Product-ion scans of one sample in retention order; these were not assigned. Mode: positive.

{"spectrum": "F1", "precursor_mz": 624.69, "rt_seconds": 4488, "peakList": [[301.3285, 100], [300.3253, 62], [339.3806, 54], [302.3317, 39], [340.3838, 29], [338.3773, 28], [536.6019, 12], [329.3602, 6], [330.3622, 4], [535.5984, 4], [328.3565, 4], [494.5578, 3], [311.3479, 3], [297.3339, 2], [578.6492, 2], [424.4780, 2]]}

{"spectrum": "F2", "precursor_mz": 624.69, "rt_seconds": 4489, "peakList": [[301.3458, 100], [302.3349, 44], [339.4102, 7], [338.3983, 4], [535.6682, 2]]}

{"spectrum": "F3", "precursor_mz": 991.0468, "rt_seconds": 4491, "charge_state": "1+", "peakList": [[690.7079, 100], [974.0829, 86], [718.7483, 64], [692.7100, 63], [580.6322, 56], [689.6874, 48], [606.5950, 37], [579.5869, 24], [717.9133, 23], [691.7549, 23], [975.1208, 23], [605.6544, 20], [664.7570, 17], [927.1452, 17], [704.6858, 14], [939.0623, 13], [663.8416, 13], [608.7402, 12], [956.9982, 10], [592.7778, 10], [578.5312, 9], [662.7193, 9], [935.9882, 9], [591.6298, 8], [732.8371, 8], [847.1789, 8], [706.8173, 7], [703.7998, 7]]}

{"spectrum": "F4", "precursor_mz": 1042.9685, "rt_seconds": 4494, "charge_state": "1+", "peakList": [[687.6258, 100], [715.6578, 55], [321.3142, 18], [95.0849, 12], [109.1007, 9], [97.1007, 8], [293.2833, 8], [135.1165, 8], [121.1008, 7], [123.1167, 5], [149.1320, 5], [111.1163, 5], [303.3040, 5], [659.5958, 5], [743.6913, 4], [395.3502, 4], [275.2720, 3], [163.1476, 2], [137.1324, 2], [93.0694, 2]]}

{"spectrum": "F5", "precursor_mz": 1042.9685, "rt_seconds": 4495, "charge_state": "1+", "peakList": [[687.6987, 100], [715.7433, 71], [1026.0728, 19], [743.7618, 5], [659.6791, 5], [1025.4563, 4], [631.6529, 2]]}

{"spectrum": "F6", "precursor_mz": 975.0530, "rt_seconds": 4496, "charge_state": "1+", "peakList": [[958.1332, 100], [957.1776, 78], [940.2713, 59], [922.0755, 30], [919.2809, 14], [939.2504, 11], [675.8344, 8], [899.2491, 7], [217.1643, 6], [920.0500, 6], [820.9912, 6], [891.0886, 6], [929.2311, 5], [912.0545, 4], [901.1981, 4], [632.7661, 4], [356.2972, 4], [616.7682, 4], [634.6967, 4], [619.8679, 4], [900.2064, 4], [663.4061, 3], [575.7628, 3], [577.7438, 3], [687.7795, 3], [846.1656, 3], [673.7922, 3], [701.8173, 3]]}

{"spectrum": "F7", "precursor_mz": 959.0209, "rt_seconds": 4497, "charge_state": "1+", "peakList": [[924.0469, 100], [942.0903, 27], [906.0441, 12], [941.2315, 10], [940.2244, 3], [885.2133, 2]]}

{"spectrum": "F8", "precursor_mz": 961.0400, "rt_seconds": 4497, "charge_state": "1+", "peakList": [[961.0315, 100], [203.1429, 17], [95.0849, 16], [899.9646, 15], [886.9962, 15], [123.1163, 14], [111.1166, 14], [439.2355, 13], [109.1010, 13], [121.1007, 12], [97.1005, 10], [691.5285, 9], [605.5463, 9], [925.9842, 9], [300.3214, 7], [163.1475, 7], [189.1616, 7], [687.6208, 7], [125.1308, 7], [149.1316, 7], [661.6157, 6], [657.6436, 6], [204.8562, 6], [706.8317, 6], [883.2792, 6], [432.5286, 6], [105.1212, 5], [537.5143, 5]]}

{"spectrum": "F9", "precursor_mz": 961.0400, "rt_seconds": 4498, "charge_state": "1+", "peakList": [[926.0845, 100], [944.0428, 60], [943.3207, 15], [908.0396, 14], [925.4661, 9], [687.6336, 2], [887.0534, 2], [605.6161, 2], [661.6767, 2]]}

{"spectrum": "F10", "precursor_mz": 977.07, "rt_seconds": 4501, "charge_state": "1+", "peakList": [[959.1082, 100], [977.0797, 33], [921.9395, 22], [941.0039, 14], [942.0987, 12], [960.0842, 9], [928.2023, 5], [677.7405, 3], [705.8659, 2]]}

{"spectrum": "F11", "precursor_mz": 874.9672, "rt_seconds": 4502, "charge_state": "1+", "peakList": [[857.9850, 100], [857.1733, 40], [856.3630, 11], [575.6332, 11], [840.0688, 8], [601.5974, 6], [578.8022, 6], [577.6195, 5], [603.6992, 5], [300.3098, 4], [579.8085, 4], [618.8034, 3], [777.0425, 3], [590.7827, 3], [562.6375, 3], [522.7877, 3], [839.1108, 3], [689.8970, 3], [370.2465, 2], [523.8130, 2]]}

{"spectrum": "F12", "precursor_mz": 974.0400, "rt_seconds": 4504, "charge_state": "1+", "peakList": [[956.1271, 100], [957.0900, 92], [939.1099, 66], [918.0433, 28], [665.8325, 13], [650.9191, 11], [217.2176, 9], [921.1817, 9], [649.7761, 8], [718.9099, 7], [651.8935, 7], [259.2791, 7], [705.7846, 7], [862.0795, 6], [900.0737, 6], [872.2321, 6], [914.0947, 6], [581.8170, 6], [633.7041, 6], [535.7405, 5], [619.9242, 5], [690.0186, 5], [494.1680, 5], [323.3642, 5], [325.1764, 5], [703.7242, 5], [693.7538, 5], [589.6177, 4]]}

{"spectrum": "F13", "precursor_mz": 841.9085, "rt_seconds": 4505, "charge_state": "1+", "peakList": [[823.9737, 100], [757.9363, 13], [729.8712, 11], [687.9406, 11], [771.8874, 10], [603.7534, 10], [645.7846, 10], [617.7610, 9], [673.8145, 9], [589.6840, 8], [715.9448, 8], [659.8082, 8], [561.6874, 8], [575.7042, 8], [701.9449, 8], [547.6771, 7], [786.0105, 7], [631.8678, 6], [505.5913, 6], [743.8785, 6], [463.5630, 6], [477.6746, 5], [533.7225, 5], [449.5316, 5], [435.4402, 4], [739.9358, 4], [351.3955, 4], [379.3843, 4]]}

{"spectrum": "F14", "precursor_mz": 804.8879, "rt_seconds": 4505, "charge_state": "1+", "peakList": [[804.8876, 100], [300.3254, 42], [296.3307, 10], [301.3287, 5], [282.3150, 4], [786.8770, 4], [272.2944, 3], [328.3568, 2], [787.8809, 2], [356.3882, 2], [297.3341, 1], [244.2630, 1]]}

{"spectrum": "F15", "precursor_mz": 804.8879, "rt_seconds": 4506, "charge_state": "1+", "peakList": [[300.3652, 100], [786.9871, 65], [788.0077, 34], [296.3550, 14], [301.3588, 11], [282.3514, 7], [356.4244, 7], [272.3411, 6], [328.3913, 6], [608.7916, 4]]}

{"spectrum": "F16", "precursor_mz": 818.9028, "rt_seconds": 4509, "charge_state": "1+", "peakList": [[801.9938, 100], [801.2433, 25], [800.4493, 5], [580.7102, 5], [772.9767, 4], [562.6696, 3], [300.3486, 2], [633.6570, 2]]}

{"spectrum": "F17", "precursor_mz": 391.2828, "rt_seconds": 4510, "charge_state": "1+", "peakList": [[148.9810, 100], [279.1323, 86], [113.1117, 30], [166.9907, 18], [71.1057, 13], [261.1803, 10], [373.3264, 3]]}

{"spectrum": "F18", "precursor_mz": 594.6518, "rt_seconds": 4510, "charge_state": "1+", "peakList": [[538.6308, 100], [356.4293, 40], [520.6000, 7], [300.3500, 5], [282.3001, 3], [272.3148, 3], [576.7328, 2], [440.4958, 2]]}

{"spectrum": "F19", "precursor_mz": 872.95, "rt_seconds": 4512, "peakList": [[856.0526, 100], [855.1494, 56], [838.0561, 13], [774.9930, 10], [837.1111, 8], [575.6284, 5], [687.8328, 5], [838.9156, 4], [854.1953, 3], [788.9069, 3], [599.6299, 3], [746.9728, 3], [573.6251, 3], [645.7515, 2], [841.1774, 2], [799.0618, 2], [815.1365, 2], [732.8483, 2], [704.8541, 2], [616.7828, 2]]}

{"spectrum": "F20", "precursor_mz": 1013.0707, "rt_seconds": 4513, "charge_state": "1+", "peakList": [[995.2177, 100], [996.1694, 32], [978.1531, 22], [957.0815, 10], [971.2142, 6], [977.2686, 5], [939.3199, 5], [952.9904, 5], [955.2346, 5], [960.2764, 4], [937.1397, 4], [981.1473, 4], [967.2991, 4], [714.1395, 3], [983.3484, 3], [985.1596, 3], [829.1992, 3], [922.7775, 3], [958.2794, 2], [966.3492, 2], [761.0084, 2], [899.2746, 2]]}

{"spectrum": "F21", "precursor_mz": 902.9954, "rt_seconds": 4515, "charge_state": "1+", "peakList": [[886.0179, 100], [884.9952, 27], [603.6354, 22], [883.8571, 5], [575.6865, 3], [868.0288, 3], [370.4406, 3], [601.5499, 2], [197.1821, 2]]}

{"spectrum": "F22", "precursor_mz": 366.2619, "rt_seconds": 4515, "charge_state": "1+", "peakList": [[197.0595, 100], [366.2638, 72], [322.3101, 27], [186.0860, 23], [321.2967, 22], [339.8400, 20], [328.6826, 19], [123.8389, 19], [125.8374, 19], [151.9211, 18], [354.9738, 18]]}

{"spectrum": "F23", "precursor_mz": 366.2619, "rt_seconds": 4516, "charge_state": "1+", "peakList": [[309.1448, 100], [348.3879, 63], [340.1132, 42], [349.2926, 41], [321.2242, 21], [320.3318, 11], [255.0916, 11], [330.3241, 11], [311.3213, 7], [339.1736, 7], [197.0739, 7], [279.2971, 6], [331.2451, 6], [306.3164, 6], [281.2020, 6], [253.1664, 6], [205.2271, 5], [250.2640, 5], [254.3206, 5], [260.1649, 5], [256.1778, 4], [151.2002, 4], [139.1139, 4], [124.1673, 3], [291.0911, 3], [199.0720, 3], [166.2136, 3], [239.1371, 3]]}

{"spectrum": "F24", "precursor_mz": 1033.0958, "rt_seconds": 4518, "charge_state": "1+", "peakList": [[1015.1681, 100], [1000.0055, 50], [980.2324, 50], [998.2836, 45], [968.1605, 41], [1016.1954, 36], [731.8198, 33], [773.8822, 20], [732.9493, 18], [997.5961, 17], [950.2800, 17], [962.2475, 16], [926.1508, 16], [970.1948, 16], [984.2014, 15], [942.0529, 13], [966.1616, 13], [649.7299, 12], [977.1514, 12], [908.0605, 12], [733.8569, 10], [762.0330, 10], [982.1282, 10], [647.6761, 10], [964.3463, 10], [746.5702, 9], [796.2960, 9], [978.3170, 9]]}

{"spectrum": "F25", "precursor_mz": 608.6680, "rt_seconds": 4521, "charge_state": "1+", "peakList": [[608.6694, 100], [282.3151, 44], [520.5803, 17], [296.3306, 5], [352.3933, 4], [590.6585, 4], [538.5911, 3], [338.3772, 2], [454.4976, 2], [310.3463, 2], [268.2994, 2], [254.2837, 1], [356.3882, 1]]}

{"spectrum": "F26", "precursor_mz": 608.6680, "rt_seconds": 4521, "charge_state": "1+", "peakList": [[282.3307, 100], [520.6310, 93], [590.7037, 32], [296.3448, 21], [591.7111, 16], [454.5376, 13], [538.6399, 10], [352.4266, 9], [370.4375, 7], [521.6354, 7], [268.3209, 7], [338.4082, 6], [270.3244, 4], [576.7109, 3], [254.2856, 2]]}

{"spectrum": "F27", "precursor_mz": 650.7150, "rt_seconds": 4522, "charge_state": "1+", "peakList": [[328.3928, 100], [412.4931, 16], [496.5821, 13], [454.5254, 12], [370.4565, 11], [300.3287, 5], [338.4065, 3], [594.7293, 3], [450.5501, 2]]}

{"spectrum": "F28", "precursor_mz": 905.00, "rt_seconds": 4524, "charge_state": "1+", "peakList": [[887.8796, 100], [605.6360, 18], [886.2664, 8], [603.5788, 8], [356.3927, 5], [577.5850, 4], [604.6284, 3], [631.6341, 3]]}

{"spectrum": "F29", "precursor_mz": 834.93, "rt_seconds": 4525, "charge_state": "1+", "peakList": [[834.9249, 100], [817.9412, 68], [816.8694, 49], [680.7302, 49], [563.5800, 16], [535.4468, 12], [636.6365, 8], [744.9611, 8], [357.3933, 7], [356.3273, 7], [789.0268, 6], [596.8066, 5], [818.6481, 5], [592.7859, 4], [184.0718, 4], [706.7939, 4], [549.6719, 4], [638.6814, 4], [474.1909, 3], [577.7319, 3], [648.7144, 3], [747.1449, 3], [353.3522, 3], [575.5570, 3], [537.5543, 3], [694.0961, 3], [547.5674, 3], [511.1147, 3]]}

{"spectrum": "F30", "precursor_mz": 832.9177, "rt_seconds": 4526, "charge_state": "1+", "peakList": [[184.0731, 100], [832.9215, 81], [300.3250, 11], [814.9151, 9], [356.3862, 7], [125.1327, 4], [163.8171, 4], [714.9761, 4], [287.7686, 3], [800.3759, 3], [289.1246, 3], [440.5078, 3], [417.3621, 3], [162.1873, 3], [599.1578, 3]]}

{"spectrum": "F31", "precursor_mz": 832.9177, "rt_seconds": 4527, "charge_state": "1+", "peakList": [[816.0140, 100], [815.2354, 33], [787.0915, 10], [184.0623, 8], [814.5082, 6], [300.3615, 5], [800.8506, 3], [328.3900, 3], [816.6556, 3], [338.3229, 2], [590.7907, 2], [594.7394, 2]]}

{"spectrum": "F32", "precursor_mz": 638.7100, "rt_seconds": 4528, "peakList": [[358.4389, 100], [619.8121, 9], [620.8353, 7]]}

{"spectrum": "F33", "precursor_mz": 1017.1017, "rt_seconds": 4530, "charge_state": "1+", "peakList": [[1000.1825, 100], [999.1237, 80], [982.0812, 67], [964.1920, 20], [941.2107, 8], [980.8949, 7], [961.0253, 7], [717.8820, 5], [605.6147, 5], [661.6545, 4], [689.8466, 4], [705.7711, 4], [715.8541, 4], [732.8094, 4], [716.6863, 3], [803.9453, 3], [606.6504, 3], [955.9921, 3], [745.8027, 3], [508.5784, 3], [481.4656, 3], [961.8957, 3], [218.1739, 3], [266.2774, 2], [733.8391, 2], [982.9977, 2], [217.1887, 2], [255.1153, 2]]}

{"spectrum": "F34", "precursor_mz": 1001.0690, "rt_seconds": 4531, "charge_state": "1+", "peakList": [[927.0345, 100], [919.6509, 39], [226.8101, 38], [109.1008, 36], [123.1155, 36], [670.4003, 35], [239.8626, 35], [367.9168, 34], [429.8774, 34], [915.3553, 34], [628.6124, 34], [549.7925, 34], [243.1742, 33], [409.2817, 31], [846.3668, 31], [412.1760, 31], [768.9744, 31], [617.1536, 31], [199.1527, 31], [122.1507, 28], [97.1016, 27]]}

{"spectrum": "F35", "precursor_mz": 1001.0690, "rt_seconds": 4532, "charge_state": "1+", "peakList": [[966.1540, 100], [983.2402, 18], [984.2819, 17], [948.1303, 10], [927.2189, 8]]}

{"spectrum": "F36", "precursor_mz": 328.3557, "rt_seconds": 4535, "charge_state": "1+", "peakList": [[253.0732, 100], [251.1814, 58], [269.3022, 57], [282.3210, 55], [75.0517, 26], [296.2360, 24], [117.0889, 20]]}

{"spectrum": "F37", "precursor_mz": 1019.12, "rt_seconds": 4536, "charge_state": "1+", "peakList": [[1001.1492, 100], [983.2793, 12], [963.9889, 11], [984.2565, 9], [719.8325, 8], [605.6550, 8], [747.9064, 7], [745.7534, 7], [1002.2151, 7], [717.7944, 5], [577.5640, 3], [633.6802, 2]]}

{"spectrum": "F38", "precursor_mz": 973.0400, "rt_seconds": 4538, "peakList": [[956.1353, 100], [955.1874, 11], [938.1308, 6], [594.7918, 5], [920.1872, 3], [650.8346, 3], [323.3867, 2]]}

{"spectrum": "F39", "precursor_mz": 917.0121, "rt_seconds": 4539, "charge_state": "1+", "peakList": [[900.0182, 100], [899.2621, 37], [882.0309, 9], [898.3634, 6], [881.0820, 4], [267.3368, 2]]}

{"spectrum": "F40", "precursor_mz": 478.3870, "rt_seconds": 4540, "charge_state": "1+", "peakList": [[460.4037, 100], [461.3447, 31], [446.2758, 15], [443.1664, 9], [419.8252, 9], [469.1878, 6], [168.1357, 6], [194.1100, 5], [462.3587, 5], [464.9501, 5], [422.5099, 5], [392.6916, 5], [151.1071, 5], [346.3313, 4], [152.1673, 4], [155.0054, 4], [251.0779, 4], [443.8666, 4], [140.9246, 4], [337.2867, 4], [212.2351, 4], [103.1325, 3], [348.8211, 3], [222.2586, 3], [254.2285, 3], [240.2108, 3], [434.2792, 3], [421.3527, 3]]}

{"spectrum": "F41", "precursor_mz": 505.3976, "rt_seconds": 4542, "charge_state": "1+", "peakList": [[487.4498, 100], [123.0681, 32], [447.3714, 24], [497.0344, 22], [488.3585, 21], [267.0396, 17], [109.0009, 13], [151.1627, 13], [446.4771, 12], [431.4821, 11], [393.3208, 10], [339.2486, 8], [429.1521, 8], [165.1984, 8], [421.3376, 7], [445.3112, 7], [489.3421, 6], [472.3588, 6], [376.2788, 6], [251.2544, 6], [361.2666, 6], [199.2115, 5], [340.0266, 5], [407.2495, 5], [417.3193, 5], [448.2973, 5], [305.0926, 4], [323.3757, 4]]}

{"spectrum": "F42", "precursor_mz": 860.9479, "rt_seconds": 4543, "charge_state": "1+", "peakList": [[844.0275, 100], [843.2468, 18], [356.3965, 6], [815.1478, 3], [300.2963, 3], [842.1042, 3]]}

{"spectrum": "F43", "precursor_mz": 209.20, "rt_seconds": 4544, "peakList": [[149.0200, 100], [191.0815, 72], [167.0088, 52], [139.0919, 16], [100.0875, 6], [206.1722, 2], [189.1738, 2]]}

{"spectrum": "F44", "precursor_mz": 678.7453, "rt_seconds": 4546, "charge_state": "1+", "peakList": [[300.3203, 100], [272.3016, 57], [356.3781, 19], [310.3673, 17], [340.3975, 13], [338.3740, 8], [661.6924, 8], [548.6478, 6], [660.8757, 6], [314.3149, 6], [524.5404, 6], [590.6635, 6], [440.4923, 3], [464.5583, 3], [482.4968, 3], [394.3576, 2]]}

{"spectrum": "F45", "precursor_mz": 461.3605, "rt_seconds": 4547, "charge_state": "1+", "peakList": [[303.1350, 100], [289.1748, 86], [141.1377, 83], [155.1407, 63], [99.0835, 58], [307.2839, 51], [85.1026, 40], [321.2887, 32], [149.0175, 15], [444.4327, 5], [443.4686, 5], [403.2852, 5], [97.0733, 3], [275.3033, 2], [442.2600, 2]]}

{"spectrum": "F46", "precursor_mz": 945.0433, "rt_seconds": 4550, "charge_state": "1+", "peakList": [[928.1586, 100], [927.5212, 91], [926.4134, 14], [910.1003, 8], [909.3101, 5], [224.8850, 4], [300.2944, 3], [211.1784, 3], [899.1281, 3], [884.9077, 3], [197.1982, 3], [183.2020, 3], [886.2065, 2], [267.2870, 2], [650.8622, 2]]}

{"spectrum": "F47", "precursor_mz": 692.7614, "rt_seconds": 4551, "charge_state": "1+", "peakList": [[692.7626, 100], [282.3150, 16], [352.3930, 6], [380.4242, 6], [674.7520, 5], [675.7560, 3], [286.3099, 2], [300.3251, 1], [338.3776, 1], [370.4038, 1], [454.4972, 1], [356.3878, 1], [604.6736, 1], [353.3961, 1], [538.5900, 1], [381.4275, 1], [436.4867, 1], [272.2944, 1], [412.4500, 1], [520.5803, 1], [384.4193, 1], [562.6263, 1], [328.3571, 1], [283.3182, 1]]}

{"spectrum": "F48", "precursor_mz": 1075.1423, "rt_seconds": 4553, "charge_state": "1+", "peakList": [[1057.1514, 100], [1028.0173, 70], [1010.1386, 46], [997.9021, 45], [1022.2565, 43], [1040.1921, 30], [1057.8903, 30], [690.7528, 30], [1039.1356, 25], [689.6605, 21], [987.2688, 19], [1004.0913, 16], [688.7400, 14], [663.8176, 13], [773.8223, 13], [662.7386, 13], [691.6276, 12], [968.1579, 12], [1026.2418, 11], [1019.1356, 10], [992.2339, 10], [1011.3253, 9], [991.2062, 9], [775.9899, 9], [1024.3066, 9], [1012.2120, 9], [948.5698, 7], [984.2432, 6]]}

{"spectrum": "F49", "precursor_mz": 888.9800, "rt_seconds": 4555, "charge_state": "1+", "peakList": [[872.0382, 100], [871.1420, 26], [300.3412, 7], [589.7067, 4], [608.5779, 3], [734.9343, 3], [872.6984, 3], [356.3976, 3], [853.9759, 2], [590.6639, 2], [855.0975, 2], [830.9281, 2], [857.1246, 2], [853.1967, 2], [843.2833, 2]]}

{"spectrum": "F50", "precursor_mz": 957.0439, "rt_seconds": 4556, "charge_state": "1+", "peakList": [[940.0864, 100], [939.1270, 70], [922.1009, 41], [899.1241, 14], [921.2484, 13], [858.9981, 12], [938.3234, 11], [915.0992, 10], [925.0999, 8], [901.1503, 8], [873.1600, 8], [789.0012, 6], [830.9904, 6], [746.9750, 6], [817.0806, 6], [606.7020, 5], [900.1276, 5], [897.1029, 4], [774.9095, 4], [732.9416, 3], [620.7797, 3], [872.2489, 3], [923.0158, 3], [452.4571, 3], [883.0571, 3], [690.8958, 3], [647.7793, 3], [704.8900, 3]]}

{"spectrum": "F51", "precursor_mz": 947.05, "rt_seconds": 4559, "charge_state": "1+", "peakList": [[930.0274, 100], [929.3477, 38], [947.0458, 34], [928.4696, 12], [356.4070, 7], [883.9067, 4], [372.2875, 3], [912.2212, 3], [183.2330, 2], [887.5966, 2]]}

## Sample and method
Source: Homo sapiens
Acquired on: LTQ Orbitrap Velos
Study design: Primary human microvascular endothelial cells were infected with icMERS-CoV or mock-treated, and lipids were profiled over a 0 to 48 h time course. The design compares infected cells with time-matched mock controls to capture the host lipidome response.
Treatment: mock infection
Time: 24 h
Extract: MPLEx chloroform phase (lipids)
Method: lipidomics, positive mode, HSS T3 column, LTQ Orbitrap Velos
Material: primary human microvascular endothelial cells
Dataset: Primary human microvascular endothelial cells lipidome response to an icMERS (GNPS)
